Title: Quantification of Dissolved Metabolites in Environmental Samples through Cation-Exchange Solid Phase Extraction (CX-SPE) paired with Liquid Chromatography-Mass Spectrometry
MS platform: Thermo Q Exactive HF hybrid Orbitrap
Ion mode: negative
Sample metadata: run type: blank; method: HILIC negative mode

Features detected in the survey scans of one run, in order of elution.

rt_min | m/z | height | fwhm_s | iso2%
16.11 | 176.057 | 4.8e4 | 10 | -
16.16 | 168.077 | 3.5e4 | 57 | -
16.17 | 118.998 | 3.8e4 | 8 | -
16.24 | 201.078 | 8.9e4 | 20 | -
16.24 | 76.003 | 7.4e4 | 6 | -
16.26 | 65.997 | 2.0e5 | 12 | -
16.26 | 138.066 | 1.7e5 | 57 | -
16.26 | 69.008 | 9.8e4 | 6 | -
16.26 | 139.006 | 9.1e4 | 41 | -
16.26 | 203.093 | 7.5e4 | 12 | -
16.26 | 143.035 | 6.4e4 | 4 | -
16.26 | 76.987 | 6.0e4 | 6 | -
16.26 | 126.030 | 5.0e4 | 7 | -
16.26 | 226.073 | 4.8e4 | 14 | -
16.26 | 227.158 | 4.8e4 | 10 | -
16.26 | 168.077 | 4.1e4 | 29 | -
16.26 | 181.073 | 3.8e4 | 13 | -
16.26 | 219.088 | 3.6e4 | 15 | -
16.27 | 135.030 | 7.9e4 | 14 | -
16.27 | 118.926 | 7.5e4 | 23 | -
16.27 | 212.017 | 5.7e4 | 32 | -
16.27 | 61.027 | 5.4e4 | 27 | -
16.27 | 93.020 | 4.2e4 | 11 | -
16.27 | 93.045 | 3.9e4 | 12 | -
16.27 | 164.065 | 3.6e4 | 102 | -
16.29 | 134.894 | 2.0e5 | 27 | -
16.29 | 161.009 | 8.8e4 | 15 | -
16.29 | 136.891 | 7.9e4 | 25 | -
16.31 | 141.000 | 1.1e5 | 27 | -
16.31 | 192.911 | 6.8e4 | 23 | -
16.32 | 99.925 | 1.1e5 | 27 | -
16.34 | 195.906 | 1.9e5 | 26 | -
16.34 | 196.903 | 6.2e4 | 22 | -
16.35 | 117.928 | 2.5e5 | 26 | -
16.35 | 272.884 | 1.8e5 | 18 | -
16.35 | 114.933 | 1.1e5 | 26 | -
16.35 | 124.001 | 3.9e4 | 35 | -
16.37 | 273.883 | 4.4e4 | 24 | -
16.39 | 143.915 | 5.9e4 | 19 | -
16.39 | 215.010 | 4.4e4 | 44 | -
16.39 | 148.062 | 3.8e4 | 21 | -
16.40 | 242.176 | 5.2e4 | 164 | -
16.40 | 159.011 | 3.8e4 | 39 | -
16.42 | 212.131 | 5.8e4 | 37 | -
16.42 | 61.027 | 5.8e4 | 18 | -
16.44 | 61.001 | 1.9e5 | 10 | -
16.44 | 78.958 | 4.3e4 | 65 | -
16.47 | 139.937 | 4.9e4 | 41 | -
16.49 | 109.941 | 6.1e4 | 70 | -
16.49 | 227.156 | 4.4e4 | 9 | -
16.49 | 110.071 | 3.7e4 | 47 | -
16.50 | 90.009 | 2.8e5 | 11 | -
16.50 | 89.013 | 1.4e5 | 11 | -
16.50 | 119.024 | 1.3e5 | 13 | -
16.50 | 201.078 | 1.0e5 | 10 | -
16.50 | 183.067 | 9.7e4 | 10 | -
16.50 | 146.054 | 6.6e4 | 8 | -
16.50 | 151.062 | 5.9e4 | 10 | -
16.50 | 224.094 | 4.4e4 | 21 | -
16.50 | 244.084 | 4.3e4 | 17 | -
16.50 | 182.047 | 4.1e4 | 14 | -
16.50 | 156.041 | 3.8e4 | 11 | -
16.52 | 93.008 | 2.0e5 | 11 | -
16.52 | 214.080 | 2.0e5 | 81 | -
16.52 | 141.000 | 1.2e5 | 55 | -
16.52 | 217.073 | 4.7e4 | 17 | -
16.52 | 227.159 | 4.5e4 | 25 | -
16.52 | 240.089 | 4.4e4 | 22 | -
16.52 | 192.077 | 4.3e4 | 25 | -
16.52 | 246.100 | 4.2e4 | 5 | -
16.52 | 139.975 | 3.8e4 | 57 | -
16.52 | 197.083 | 3.8e4 | 8 | -
16.54 | 66.009 | 2.5e5 | 7 | -
16.55 | 84.019 | 9.6e4 | 9 | -
16.55 | 104.024 | 8.1e4 | 9 | -
16.55 | 141.030 | 5.3e4 | 5 | -
16.55 | 218.105 | 4.8e4 | 11 | -
16.55 | 125.071 | 4.4e4 | 7 | -
16.55 | 119.035 | 4.3e4 | 14 | -
16.55 | 126.019 | 3.8e4 | 10 | -
16.55 | 137.054 | 3.7e4 | 13 | -
16.55 | 158.055 | 3.6e4 | 32 | -
16.55 | 108.044 | 3.6e4 | 17 | -
16.55 | 170.046 | 3.6e4 | 31 | -
16.60 | 115.075 | 1.4e5 | 169 | -
16.65 | 136.942 | 1.7e5 | 54 | -
16.65 | 133.013 | 7.6e4 | 30 | -
16.67 | 110.939 | 1.1e5 | 53 | -
16.68 | 108.032 | 4.1e4 | 23 | -
16.68 | 61.010 | 3.5e4 | 19 | -
16.70 | 157.011 | 5.9e4 | 18 | -
16.72 | 212.134 | 4.7e4 | 25 | -
16.73 | 160.070 | 3.8e4 | 45 | -
16.76 | 298.914 | 5.5e4 | 35 | -
16.76 | 246.100 | 3.5e4 | 15 | -
16.78 | 131.993 | 4.6e4 | 13 | -
16.80 | 145.983 | 3.9e4 | 45 | -
16.80 | 426.861 | 3.8e4 | 55 | -
16.81 | 107.037 | 5.3e4 | 8 | -
16.81 | 171.102 | 3.6e4 | 162 | -
16.83 | 61.027 | 5.5e4 | 26 | -
16.85 | 138.066 | 1.9e5 | 30 | -
16.85 | 237.089 | 5.0e4 | 52 | -
16.86 | 183.988 | 1.2e5 | 18 | -
16.86 | 225.089 | 8.3e4 | 16 | -
16.86 | 232.084 | 3.9e4 | 29 | -
16.86 | 84.044 | 3.8e4 | 88 | -
16.88 | 320.896 | 7.3e4 | 94 | -
16.88 | 286.891 | 4.6e4 | 28 | -
16.93 | 227.161 | 4.4e4 | 26 | -
16.93 | 97.003 | 3.7e4 | 25 | -
16.93 | 137.054 | 3.5e4 | 33 | -
16.98 | 198.954 | 9.4e4 | 200 | -
17.04 | 117.020 | 6.5e4 | 8 | -
17.04 | 61.017 | 4.4e4 | 12 | -
17.04 | 170.046 | 3.9e4 | 23 | -
17.06 | 79.029 | 7.2e4 | 18 | -
17.08 | 61.001 | 2.8e5 | 8 | -
17.08 | 199.073 | 4.6e4 | 78 | -
17.09 | 227.163 | 4.3e4 | 11 | -
17.11 | 111.008 | 3.7e4 | 78 | -
17.16 | 258.922 | 6.4e4 | 112 | -
17.18 | 112.003 | 3.5e4 | 20 | -
17.21 | 61.017 | 6.5e4 | 13 | -
17.22 | 157.011 | 6.0e4 | 26 | -
17.22 | 61.036 | 5.3e4 | 60 | -
17.24 | 377.983 | 4.4e4 | 22 | -
17.24 | 227.160 | 4.1e4 | 22 | -
17.26 | 178.073 | 3.7e4 | 9 | -
17.27 | 61.001 | 1.3e5 | 4 | -
17.29 | 107.037 | 7.2e4 | 10 | -
17.29 | 121.059 | 4.5e4 | 37 | -
17.29 | 226.073 | 3.9e4 | 25 | -
17.31 | 136.942 | 1.1e5 | 26 | -
17.31 | 61.027 | 6.2e4 | 35 | -
17.32 | 191.019 | 1.9e5 | 328 | -
17.34 | 110.939 | 8.2e4 | 29 | -
17.34 | 212.133 | 5.5e4 | 15 | -
17.44 | 61.010 | 3.7e4 | 13 | -
17.47 | 61.002 | 1.2e5 | 8 | -
17.47 | 209.009 | 9.0e4 | 11 | -
17.49 | 123.030 | 3.6e4 | 82 | -
17.50 | 61.026 | 4.8e4 | 16 | -
17.52 | 61.017 | 6.3e4 | 19 | -
17.52 | 116.933 | 4.9e4 | 173 | -
17.52 | 158.055 | 3.9e4 | 35 | -
17.55 | 76.003 | 1.1e5 | 8 | -
17.55 | 97.003 | 4.3e4 | 28 | -
17.59 | 125.899 | 6.8e4 | 13 | -
17.59 | 416.842 | 3.5e4 | 33 | -
17.60 | 117.020 | 6.7e4 | 15 | -
17.60 | 155.036 | 4.8e4 | 21 | -
17.60 | 218.105 | 3.6e4 | 91 | -
17.65 | 61.027 | 5.5e4 | 16 | -
17.70 | 214.080 | 2.0e5 | 127 | -
17.70 | 108.056 | 1.1e5 | 27 | -
17.70 | 151.062 | 7.8e4 | 27 | -
17.70 | 76.987 | 7.7e4 | 9 | -
17.70 | 360.889 | 4.8e4 | 46 | -
17.70 | 220.084 | 4.2e4 | 48 | -
17.70 | 181.073 | 3.8e4 | 26 | -
17.72 | 117.018 | 6.4e4 | 9 | -
17.72 | 203.057 | 5.8e4 | 15 | -
17.72 | 244.084 | 4.0e4 | 31 | -
17.72 | 135.038 | 3.7e4 | 11 | -
17.72 | 160.070 | 3.6e4 | 49 | -
17.73 | 61.002 | 1.8e5 | 8 | -
17.73 | 212.018 | 6.1e4 | 73 | -
17.73 | 82.960 | 3.5e4 | 35 | -
17.75 | 132.019 | 5.1e4 | 55 | -
17.75 | 189.041 | 3.6e4 | 97 | -
17.75 | 123.030 | 3.6e4 | 11 | -
17.77 | 158.046 | 8.0e4 | 29 | -
17.77 | 312.012 | 6.1e4 | 153 | -
17.77 | 182.047 | 4.8e4 | 70 | -
17.77 | 227.105 | 3.7e4 | 22 | -
17.77 | 151.070 | 3.5e4 | 67 | -
17.78 | 157.011 | 6.7e4 | 21 | -
17.78 | 242.105 | 4.6e4 | 43 | -
17.78 | 226.073 | 4.3e4 | 5 | -
17.78 | 197.083 | 3.8e4 | 20 | -
17.80 | 115.075 | 1.6e5 | 52 | -
17.80 | 61.008 | 4.3e4 | 19 | -
17.82 | 119.035 | 4.7e4 | 10 | -
17.82 | 93.028 | 3.7e4 | 24 | -
17.83 | 61.027 | 5.5e4 | 28 | -
17.85 | 170.027 | 3.8e4 | 59 | -
17.87 | 139.975 | 3.8e4 | 60 | -
17.87 | 260.929 | 3.7e4 | 44 | -
17.88 | 125.899 | 6.2e4 | 15 | -
17.90 | 90.970 | 1.6e5 | 195 | -
17.90 | 141.000 | 1.2e5 | 77 | -
17.91 | 416.842 | 3.8e4 | 4 | -
17.93 | 110.939 | 8.1e4 | 32 | -
17.93 | 212.132 | 5.9e4 | 17 | -
17.93 | 185.046 | 4.1e4 | 40 | -
17.96 | 134.864 | 4.9e4 | 44 | -
18.05 | 246.898 | 4.0e4 | 40 | -
18.06 | 227.162 | 3.8e4 | 14 | -
18.10 | 61.017 | 8.7e4 | 15 | -
